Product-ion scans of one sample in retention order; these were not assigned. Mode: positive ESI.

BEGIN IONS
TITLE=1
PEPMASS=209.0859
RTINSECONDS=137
207.0969 999
120.0644 939
165.0084 939
195.1160 859
117.0161 800
125.9814 800
131.0752 800
136.0216 800
151.1166 780
197.2315 780
END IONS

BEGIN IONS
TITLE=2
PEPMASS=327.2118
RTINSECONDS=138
133.0865 999
177.1143 481
285.2787 392
136.0799 335
239.1476 312
325.1584 299
183.1553 246
165.0007 222
259.0671 199
127.1545 193
END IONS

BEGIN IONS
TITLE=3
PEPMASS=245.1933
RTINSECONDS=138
197.1326 999
164.1455 899
175.1176 871
131.0046 799
180.1461 799
210.1407 799
228.1147 799
194.1249 771
228.2349 713
225.1519 671
END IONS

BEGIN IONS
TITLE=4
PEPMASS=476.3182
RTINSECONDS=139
459.2839 999
209.0848 828
185.0804 531
194.0612 492
227.0915 453
133.0494 419
184.0667 404
460.2798 390
311.1169 385
281.1018 375
END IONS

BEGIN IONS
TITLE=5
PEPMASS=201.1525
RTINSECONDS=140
199.1794 999
132.1035 599
155.0769 378
199.0918 378
95.0848 364
95.0467 357
158.0387 343
161.0322 335
187.0948 328
123.0791 321
END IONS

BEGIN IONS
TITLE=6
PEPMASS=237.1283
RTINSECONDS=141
177.0909 999
124.1144 276
178.0981 271
235.0854 252
220.1782 247
205.0829 243
97.8569 233
105.0719 224
128.9673 219
201.1522 205
END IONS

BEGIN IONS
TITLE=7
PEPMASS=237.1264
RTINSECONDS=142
177.0893 999
188.9884 382
235.0936 359
221.1070 347
235.1239 347
100.9918 317
177.0064 317
235.1651 311
165.0492 306
164.9863 300
END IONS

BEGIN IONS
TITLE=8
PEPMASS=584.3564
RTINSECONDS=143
343.1978 999
344.2014 272
568.0179 240
360.1915 236
582.7914 225
95.8943 211
322.9459 207
494.2575 207
519.4606 207
323.1391 196
END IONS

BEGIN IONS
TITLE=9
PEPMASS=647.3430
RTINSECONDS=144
500.2763 999
332.1748 783
429.2334 729
644.0903 702
622.9542 621
585.6534 594
236.1243 567
501.2812 540
575.0350 531
454.2456 495
END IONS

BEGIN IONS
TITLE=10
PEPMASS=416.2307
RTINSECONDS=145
129.1210 999
407.7531 969
253.0996 954
262.1286 938
401.2406 908
133.0579 878
214.0822 878
325.1708 878
138.0638 863
361.1968 863
END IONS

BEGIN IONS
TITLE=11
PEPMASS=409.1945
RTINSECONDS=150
406.2496 999
362.1431 504
403.2289 504
209.1524 495
96.0699 486
129.1048 486
406.7369 486
407.2057 486
370.1240 468
371.1085 468
END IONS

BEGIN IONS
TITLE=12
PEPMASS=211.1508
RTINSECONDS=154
195.1215 999
154.0946 773
133.1152 706
177.0531 706
105.0718 680
152.0720 666
165.0927 666
151.0969 613
182.1708 613
184.1503 613
END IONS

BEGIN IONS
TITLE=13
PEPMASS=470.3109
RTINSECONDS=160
229.1545 999
242.1492 502
436.4745 412
462.4685 388
465.0268 369
240.1288 357
250.8285 357
458.7102 345
173.0986 339
384.2337 339
END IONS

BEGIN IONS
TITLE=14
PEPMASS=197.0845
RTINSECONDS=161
153.0497 999
195.0882 953
161.0700 718
177.0055 703
135.1202 687
95.0117 671
155.0683 671
112.9893 609
140.0474 562
195.1215 375
END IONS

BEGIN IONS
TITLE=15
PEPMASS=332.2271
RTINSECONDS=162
173.1290 999
201.1229 588
277.1160 296
167.0679 285
202.0392 214
271.0993 204
320.0993 204
251.0773 197
124.0567 187
275.7752 187
END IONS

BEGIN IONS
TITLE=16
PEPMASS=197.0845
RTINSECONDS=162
133.0854 999
162.0591 861
114.0919 815
149.0152 815
164.0843 799
187.0729 799
195.1020 661
131.0023 646
123.0459 615
153.0355 599
END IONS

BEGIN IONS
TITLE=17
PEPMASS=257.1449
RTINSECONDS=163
239.1535 999
214.1490 954
235.0919 895
226.0934 835
255.2631 820
163.0230 805
197.0747 791
199.0944 791
219.2077 716
199.1448 701
END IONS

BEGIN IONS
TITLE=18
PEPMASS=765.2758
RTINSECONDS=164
765.2658 999
716.1757 389
532.3090 383
762.4923 331
215.0877 320
618.5910 320
721.0193 314
570.3490 296
358.2491 290
718.0888 290
END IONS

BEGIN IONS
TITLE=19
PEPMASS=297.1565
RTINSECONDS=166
279.1370 999
257.2466 791
211.0749 674
295.1522 612
239.0938 399
156.0983 337
207.0253 320
225.0903 303
233.0946 303
239.0444 303
END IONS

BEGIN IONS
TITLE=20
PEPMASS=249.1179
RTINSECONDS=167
188.0787 999
165.1209 890
140.0569 874
191.1069 827
104.0626 796
221.0827 796
93.0455 749
214.0880 749
115.0537 734
141.0690 734
END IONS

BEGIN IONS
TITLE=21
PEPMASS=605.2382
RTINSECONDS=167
602.5546 999
602.8054 947
547.3171 868
602.3006 640
603.2037 623
602.6724 605
213.1309 544
577.5243 517
587.3210 509
284.8640 500
END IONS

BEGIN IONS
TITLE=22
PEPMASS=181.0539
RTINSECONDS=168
112.0290 999
110.0745 964
163.0232 964
95.0486 929
155.0733 929
109.9994 859
179.1193 859
146.8419 842
110.0328 824
92.0252 806
END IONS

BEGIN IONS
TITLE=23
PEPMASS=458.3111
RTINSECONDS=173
214.1202 999
181.0493 772
328.1975 517
327.2030 455
440.2862 427
129.1005 407
185.1642 365
372.2053 365
438.2342 365
456.2324 365
END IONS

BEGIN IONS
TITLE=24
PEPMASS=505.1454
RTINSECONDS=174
459.2808 999
502.2660 907
201.0785 789
183.0608 749
277.1017 749
86.8986 736
385.8809 723
405.2368 697
159.0583 683
492.2596 670
END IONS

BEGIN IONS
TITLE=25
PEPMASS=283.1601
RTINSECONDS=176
151.0420 999
184.1314 969
167.0642 893
125.0983 832
189.1608 818
263.1474 818
123.0418 803
209.1149 803
182.0500 787
201.0984 757
END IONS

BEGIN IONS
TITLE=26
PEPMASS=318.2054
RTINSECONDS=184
221.1361 999
177.1131 961
199.1253 648
133.0863 586
155.0977 480
167.0355 358
316.2208 256
243.1494 248
134.0889 243
265.1611 237
END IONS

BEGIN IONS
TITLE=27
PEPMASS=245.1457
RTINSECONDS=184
106.9609 999
200.1511 999
243.1041 961
112.9998 922
227.1288 922
198.1821 903
143.0826 884
123.8573 826
153.0970 826
199.1925 826
END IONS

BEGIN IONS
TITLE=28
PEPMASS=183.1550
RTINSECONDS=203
156.1786 999
181.2198 195
151.0948 171
153.0952 130
99.0674 127
111.1058 127
140.0227 124
157.1828 121
125.1311 109
97.9789 106
END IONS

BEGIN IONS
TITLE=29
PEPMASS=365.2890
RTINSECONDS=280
126.0540 999
262.2139 806
307.2704 566
240.2341 474
223.0951 408
263.2124 357
181.0892 311
343.2957 280
305.0334 275
308.2854 270
END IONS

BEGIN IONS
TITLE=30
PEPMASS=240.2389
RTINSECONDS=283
127.8462 999
195.1127 999
161.9826 945
161.1302 908
107.9033 890
223.1076 854
212.0918 800
191.0150 782
149.9735 763
156.1328 690
END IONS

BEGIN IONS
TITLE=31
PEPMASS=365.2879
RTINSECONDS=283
262.2139 999
160.9837 631
307.2680 631
345.1426 620
363.2103 620
126.0503 597
318.1817 597
275.1999 586
308.3029 540
191.1141 528
END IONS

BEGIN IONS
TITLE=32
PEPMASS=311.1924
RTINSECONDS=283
221.0343 999
227.0634 552
266.1640 542
245.1183 521
279.1356 521
209.1864 510
295.0932 489
309.1371 489
131.0020 478
197.1220 446
END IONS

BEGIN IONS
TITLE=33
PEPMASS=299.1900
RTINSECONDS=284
240.2310 999
257.2472 345
275.2660 255
279.2255 251
243.1193 246
258.2500 233
245.0655 202
201.0473 197
221.1503 193
167.1472 188
END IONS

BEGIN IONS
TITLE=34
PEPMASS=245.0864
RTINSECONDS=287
245.0893 999
141.1418 628
184.9555 628
116.0297 556
129.1188 525
234.2774 494
181.1673 464
183.0147 464
98.9740 453
199.1836 412
END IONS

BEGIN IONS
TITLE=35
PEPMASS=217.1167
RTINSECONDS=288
105.0532 999
187.1132 900
215.0843 774
128.0623 591
177.0898 591
162.0611 563
201.1459 563
131.0065 520
214.8801 520
215.1310 520
END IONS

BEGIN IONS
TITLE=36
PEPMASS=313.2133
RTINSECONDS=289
221.0312 999
284.1446 916
279.1939 902
311.6695 707
280.2581 680
277.2101 666
311.2102 666
236.9529 652
253.1428 652
311.1678 652
END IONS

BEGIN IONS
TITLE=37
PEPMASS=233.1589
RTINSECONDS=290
203.1232 999
161.0113 762
175.9923 745
198.0951 745
193.9772 728
192.9863 694
153.0571 677
205.0307 660
231.1382 542
170.0403 457
END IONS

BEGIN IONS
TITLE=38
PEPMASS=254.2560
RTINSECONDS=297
252.0044 999
112.0327 883
208.1025 739
179.1106 724
225.9460 724
237.1460 695
158.0106 666
225.2377 652
150.9717 623
207.0904 623
END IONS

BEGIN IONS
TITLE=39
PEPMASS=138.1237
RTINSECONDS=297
121.0398 999
136.1113 910
129.1160 633
96.0188 611
120.1119 544
138.1225 488
107.0759 477
103.9627 444
95.0580 433
121.0912 433
END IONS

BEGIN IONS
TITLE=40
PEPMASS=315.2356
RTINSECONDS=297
280.2650 999
271.1476 611
261.9536 465
262.2641 422
239.1020 413
299.2712 396
102.0683 387
221.0346 387
235.9982 387
255.0334 387
END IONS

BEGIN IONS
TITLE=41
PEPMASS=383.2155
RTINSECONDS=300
381.2408 999
146.9548 743
306.2169 697
340.6763 615
228.7667 604
301.1781 604
324.2947 604
365.3376 592
336.1407 580
281.1406 569
END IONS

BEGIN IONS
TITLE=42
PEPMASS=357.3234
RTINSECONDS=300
355.2419 999
254.2485 732
312.1618 457
341.2422 436
131.0065 429
296.9899 429
297.2129 429
355.0989 422
237.1124 408
258.1447 401
END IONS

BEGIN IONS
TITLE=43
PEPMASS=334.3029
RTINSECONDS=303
332.3192 999
175.0330 123
245.2213 123
207.7872 121
214.1021 121
176.0005 115
330.7521 115
137.0606 112
197.0969 112
170.0354 105
END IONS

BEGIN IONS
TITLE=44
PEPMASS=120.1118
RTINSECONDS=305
118.0816 999
106.0653 955
111.0158 910
114.8709 777
118.1465 266
END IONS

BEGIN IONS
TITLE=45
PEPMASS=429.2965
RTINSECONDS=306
365.1246 999
398.2719 921
312.1758 843
183.7800 827
359.0471 827
196.7839 796
269.1330 796
398.0615 780
152.1084 764
353.2029 764
END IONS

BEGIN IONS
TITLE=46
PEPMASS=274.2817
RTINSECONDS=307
256.2614 999
125.0624 258
214.1222 235
199.1133 221
247.1787 207
247.9082 207
171.0852 198
229.0315 193
165.1664 184
257.2629 184
END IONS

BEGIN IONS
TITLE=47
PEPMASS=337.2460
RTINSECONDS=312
335.2172 999
155.1075 522
247.0663 513
243.0198 477
209.1201 423
276.0489 387
277.0482 387
303.2226 387
151.1112 378
183.1117 378
END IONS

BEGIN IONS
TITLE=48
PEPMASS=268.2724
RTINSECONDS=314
238.2552 999
222.0444 743
207.1991 662
193.1356 650
196.8842 604
265.2068 604
161.1376 511
250.2511 511
251.2580 500
251.2026 465
END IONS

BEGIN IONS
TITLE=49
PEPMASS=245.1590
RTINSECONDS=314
225.1958 999
136.0117 935
160.1338 822
161.1325 806
182.9795 757
219.1391 741
168.0249 709
143.1059 661
184.9498 628
171.1033 596
END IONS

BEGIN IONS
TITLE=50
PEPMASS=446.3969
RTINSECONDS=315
444.3660 999
225.1062 569
190.9570 513
356.8067 495
209.1947 476
319.2363 476
403.2072 467
237.0753 457
305.1936 457
340.3124 457
END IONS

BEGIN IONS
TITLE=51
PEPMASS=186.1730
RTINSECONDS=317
186.1691 999
128.1064 227
142.1254 194
149.0145 121
150.1243 116
109.1261 114
156.1424 104
146.9714 87
144.9543 51
END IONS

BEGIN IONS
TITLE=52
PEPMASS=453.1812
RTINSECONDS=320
451.2575 999
257.0457 835
421.2502 780
183.1061 766
116.0510 725
433.7454 725
220.8866 712
277.2103 712
325.1120 698
371.2583 698
END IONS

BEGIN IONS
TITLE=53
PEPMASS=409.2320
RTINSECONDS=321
407.2398 999
324.2122 496
205.0850 428
371.1801 421
366.7156 387
139.0807 381
340.7607 381
229.0767 360
177.0950 306
123.0786 285
END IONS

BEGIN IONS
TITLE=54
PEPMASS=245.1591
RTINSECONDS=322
224.1132 999
146.0394 790
134.9972 757
243.1891 757
150.0538 693
184.1362 693
227.1021 661
149.0099 613
183.8960 613
243.0538 613
END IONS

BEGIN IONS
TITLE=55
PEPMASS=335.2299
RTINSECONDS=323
271.2131 999
333.2027 929
121.0997 912
244.9966 876
268.1870 859
129.0662 806
241.1001 806
152.9957 789
296.2049 789
221.1056 772
END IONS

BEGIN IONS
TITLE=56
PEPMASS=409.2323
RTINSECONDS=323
407.2377 999
254.0588 492
93.0720 436
186.1399 436
347.9539 420
390.2665 396
149.1362 389
127.0553 373
205.1192 373
265.1421 373
END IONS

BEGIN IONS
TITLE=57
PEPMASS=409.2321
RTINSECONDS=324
407.2397 999
352.1798 820
317.1671 692
193.9607 666
267.0801 666
99.0432 615
253.1461 615
363.1840 615
123.0433 602
219.2159 576
END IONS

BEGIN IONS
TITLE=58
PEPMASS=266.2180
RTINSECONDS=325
176.0056 999
173.1607 819
176.0293 819
95.0927 764
246.1879 722
161.1405 638
216.0980 625
161.0291 610
151.0524 583
129.0481 569
END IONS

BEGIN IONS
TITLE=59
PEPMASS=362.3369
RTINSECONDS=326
344.3166 999
199.1273 350
249.1725 314
221.0997 309
96.0695 299
191.0809 299
267.1419 294
92.0955 278
124.0408 268
218.1474 268
END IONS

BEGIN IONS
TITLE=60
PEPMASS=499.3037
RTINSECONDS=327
298.6758 999
382.2218 929
143.1726 911
393.7296 911
489.1725 911
496.2753 911
223.1702 894
351.1945 876
285.2022 859
326.9337 859
END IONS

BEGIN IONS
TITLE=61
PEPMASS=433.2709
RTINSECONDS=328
237.1506 999
431.2139 638
191.1056 418
224.9271 411
431.2806 383
313.1256 369
125.0979 354
274.1573 347
352.6915 326
431.7501 326
END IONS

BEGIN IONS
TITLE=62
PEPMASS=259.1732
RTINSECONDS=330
196.0920 999
120.9901 904
159.0001 730
98.1047 650
124.1183 619
197.0462 619
135.1150 587
257.1861 587
257.2467 523
215.0607 507
END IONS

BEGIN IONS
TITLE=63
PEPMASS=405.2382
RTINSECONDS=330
249.1390 999
403.2871 935
252.1338 918
403.2552 886
277.0446 854
155.1172 838
311.1181 790
97.8565 757
377.2388 709
268.2715 693
END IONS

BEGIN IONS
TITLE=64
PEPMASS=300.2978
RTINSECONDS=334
282.2791 999
283.2822 131
252.2681 109
257.2466 106
284.2941 102
99.0193 74
169.1306 70
253.2760 69
107.0861 65
265.2552 65
END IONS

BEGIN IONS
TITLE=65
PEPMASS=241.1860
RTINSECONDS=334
239.1203 999
223.0656 962
127.0395 888
204.1881 833
165.0920 740
123.1138 721
221.1914 721
109.1032 666
163.1596 611
219.1125 500
END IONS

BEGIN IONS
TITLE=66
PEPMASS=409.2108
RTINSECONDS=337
407.3214 999
222.2373 982
318.2203 982
343.1302 950
155.1098 917
163.1470 852
227.0421 835
275.1995 819
240.7387 786
271.2392 786
END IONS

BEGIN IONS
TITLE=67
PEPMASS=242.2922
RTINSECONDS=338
221.1499 999
182.0816 688
179.9851 655
183.0934 639
222.0059 639
227.7442 639
231.1625 639
240.1400 639
159.1155 606
165.1202 524
END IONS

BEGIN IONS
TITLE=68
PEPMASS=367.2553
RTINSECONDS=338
365.2265 999
311.1216 533
219.0950 516
206.1578 483
95.0501 467
257.2244 442
277.1804 434
252.0896 410
287.2862 410
309.1556 410
END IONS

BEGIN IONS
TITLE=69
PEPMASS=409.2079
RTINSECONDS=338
407.2245 999
266.2773 720
349.2133 708
407.2554 695
254.0999 645
265.0836 619
281.1536 594
171.0955 581
257.0425 581
352.6840 581
END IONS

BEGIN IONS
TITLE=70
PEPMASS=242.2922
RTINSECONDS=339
119.0868 999
197.1999 999
113.0946 881
187.1266 881
184.9498 862
211.1247 862
197.1077 823
227.1980 803
240.2726 784
160.1212 744
END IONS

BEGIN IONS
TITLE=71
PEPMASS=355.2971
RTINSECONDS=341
353.2976 999
337.2750 632
263.2325 500
245.2310 470
107.0758 337
353.1924 337
353.2298 337
91.0538 325
155.1445 313
230.1168 301
END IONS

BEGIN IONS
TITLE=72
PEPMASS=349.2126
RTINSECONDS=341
284.1781 999
320.2861 999
218.1754 946
347.2175 946
304.3426 928
307.2691 874
314.9664 856
302.1283 839
331.1968 785
333.2716 785
END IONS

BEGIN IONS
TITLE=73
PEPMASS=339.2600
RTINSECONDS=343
337.2269 999
279.1924 926
337.1022 617
306.1157 463
337.2010 447
306.1923 430
173.1240 422
284.2654 406
184.1659 398
115.0585 390
END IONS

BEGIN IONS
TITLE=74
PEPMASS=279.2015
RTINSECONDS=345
277.2135 999
277.1692 864
118.0662 789
137.0977 753
219.0626 641
209.2379 617
163.9741 605
216.1389 506
158.9650 493
223.0627 481
END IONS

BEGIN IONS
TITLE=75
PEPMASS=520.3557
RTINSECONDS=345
184.0737 999
102.0702 598
104.1063 427
181.0921 407
166.0641 376
270.9017 324
191.7678 319
447.1677 319
503.3265 319
502.3302 314
END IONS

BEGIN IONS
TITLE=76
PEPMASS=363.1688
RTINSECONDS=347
361.2306 999
280.3069 946
361.1939 907
298.1741 736
316.1756 723
100.9815 697
334.7520 683
230.0928 670
276.1347 670
243.8860 631
END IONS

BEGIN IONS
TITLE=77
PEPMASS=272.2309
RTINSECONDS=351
219.2099 999
183.1769 991
98.0673 420
222.0890 420
99.0531 396
211.0033 388
177.0102 357
184.1767 317
132.0059 309
197.8740 309
END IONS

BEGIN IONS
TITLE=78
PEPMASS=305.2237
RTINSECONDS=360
211.2056 999
287.2038 776
214.1249 585
99.0847 574
93.0700 553
163.0732 553
259.9957 489
251.1804 478
285.2737 478
199.0963 457
END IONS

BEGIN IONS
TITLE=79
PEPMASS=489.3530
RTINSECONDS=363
144.0788 999
102.0666 891
124.0850 864
487.2972 648
487.2465 639
139.0572 603
471.3326 585
485.9603 558
189.1300 522
240.9888 522
END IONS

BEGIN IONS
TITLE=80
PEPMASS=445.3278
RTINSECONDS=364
443.1902 999
133.0884 815
168.1101 769
255.9876 746
185.7924 735
389.3727 689
124.0827 654
178.0123 654
415.9168 631
440.2473 620
END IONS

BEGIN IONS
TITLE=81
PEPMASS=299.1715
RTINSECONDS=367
112.0305 999
196.1032 964
142.9655 945
186.2239 892
263.7892 857
158.1935 803
191.8269 785
284.2619 785
109.0679 767
282.0552 767
END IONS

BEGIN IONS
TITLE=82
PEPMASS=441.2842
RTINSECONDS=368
177.1133 999
439.2319 853
363.3126 603
399.1731 603
263.1367 577
342.3159 482
131.0837 439
133.0826 431
166.0856 422
199.1271 422
END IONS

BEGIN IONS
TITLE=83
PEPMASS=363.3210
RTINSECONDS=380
195.1198 999
250.0971 929
238.1678 876
218.2772 841
267.2299 806
175.0988 789
319.2048 789
140.0400 771
297.9441 771
133.0828 754
END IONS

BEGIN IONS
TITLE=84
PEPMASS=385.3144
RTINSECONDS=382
283.2582 999
232.1319 872
133.0850 718
130.0652 661
261.8378 647
284.2589 647
383.1175 633
227.1592 619
360.7914 605
339.3076 591
END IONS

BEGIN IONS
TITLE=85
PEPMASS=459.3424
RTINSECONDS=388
371.1570 999
177.1109 978
457.2739 765
134.0901 714
199.1220 591
275.1006 520
127.1509 500
279.2218 500
286.7941 500
162.0230 489
END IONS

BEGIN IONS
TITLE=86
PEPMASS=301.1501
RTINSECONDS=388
299.3435 999
245.0714 935
233.2337 768
265.2588 666
282.2861 628
299.1370 628
285.2393 614
192.0118 589
121.1063 550
283.1627 538
END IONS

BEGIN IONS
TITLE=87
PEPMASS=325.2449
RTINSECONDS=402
285.2812 999
186.2133 813
83.8773 799
286.9224 785
210.9572 657
165.8987 642
238.7854 600
112.0244 585
267.1583 585
271.2068 571
END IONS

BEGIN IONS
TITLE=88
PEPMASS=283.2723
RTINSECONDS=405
247.2444 999
247.8988 999
195.1737 955
133.0873 934
183.1088 934
109.1033 847
209.1833 804
97.1021 717
190.0919 717
134.0947 673
END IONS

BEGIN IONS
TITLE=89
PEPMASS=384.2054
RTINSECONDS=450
368.3873 999
272.0675 733
339.3932 453
248.1932 359
345.2064 359
294.3069 331
369.3914 323
224.8285 316
265.2164 295
319.6630 295
END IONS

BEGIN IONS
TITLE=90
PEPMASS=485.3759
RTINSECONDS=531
452.9962 999
424.3788 864
453.9114 830
483.3127 830
320.0285 812
371.9878 796
464.1993 779
361.7806 728
216.1351 711
315.0005 711
END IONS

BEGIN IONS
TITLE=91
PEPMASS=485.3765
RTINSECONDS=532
342.9113 999
479.9017 982
304.0046 789
246.0057 771
454.9421 771
482.2717 736
205.8999 719
226.9482 701
471.3306 701
482.5034 701
END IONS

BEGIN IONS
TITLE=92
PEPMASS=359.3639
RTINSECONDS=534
107.0720 999
158.9670 440
285.2719 440
357.1816 431
327.7535 403
170.1981 394
111.1159 385
289.0013 303
140.1124 174
356.3397 101
END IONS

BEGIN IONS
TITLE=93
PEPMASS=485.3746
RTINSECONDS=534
483.3779 999
298.7677 728
470.8215 699
361.1112 628
463.4711 628
452.8017 599
429.0282 585
442.2984 585
348.2386 571
482.2658 571
END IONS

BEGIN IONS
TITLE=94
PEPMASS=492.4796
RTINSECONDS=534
447.3993 999
255.2634 347
448.4050 253
175.1296 210
425.3708 162
490.3159 151
260.9520 137
288.9133 132
197.2267 129
133.0891 124
END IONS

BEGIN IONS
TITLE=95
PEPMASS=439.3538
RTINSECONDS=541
437.2318 999
371.0911 271
267.2617 266
351.1715 261
229.9505 234
273.0378 234
425.9800 228
423.4333 196
429.2432 196
345.2044 190
END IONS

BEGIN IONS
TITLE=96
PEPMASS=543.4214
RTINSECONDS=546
383.3152 999
127.0371 978
135.0007 978
111.0447 958
507.8046 938
441.3120 836
541.3359 816
237.2007 795
481.7881 795
209.7647 775
END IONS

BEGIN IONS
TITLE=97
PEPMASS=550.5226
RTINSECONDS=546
506.4524 999
505.4430 887
255.2704 765
234.1793 617
307.1431 591
371.3469 539
298.3438 513
95.0403 478
507.4306 469
256.2675 452
END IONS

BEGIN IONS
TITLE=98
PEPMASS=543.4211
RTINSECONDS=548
270.9749 999
459.9568 815
435.2419 800
478.1692 784
109.1072 769
135.0038 753
376.2493 738
477.4037 722
445.3004 707
362.9252 692
END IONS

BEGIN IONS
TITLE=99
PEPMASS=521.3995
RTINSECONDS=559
487.3062 999
316.0044 923
261.1351 905
197.2271 886
367.8925 867
518.3687 848
315.0059 810
389.8640 810
135.0012 792
486.4983 773
END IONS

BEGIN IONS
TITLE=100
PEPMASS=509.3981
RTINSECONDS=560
507.3197 999
507.3659 580
428.3235 466
426.0654 438
483.8466 409
453.3818 390
506.3607 390
134.9975 371
315.0041 371
506.4413 371
END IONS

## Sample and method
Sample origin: Homo sapiens
Acquired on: maXis
This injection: extract: ethanol-water (1:1); clinical group: healthy; method: electrospray ionization (positive), C18 reverse phase, maXis Impact; material: skin swab
Data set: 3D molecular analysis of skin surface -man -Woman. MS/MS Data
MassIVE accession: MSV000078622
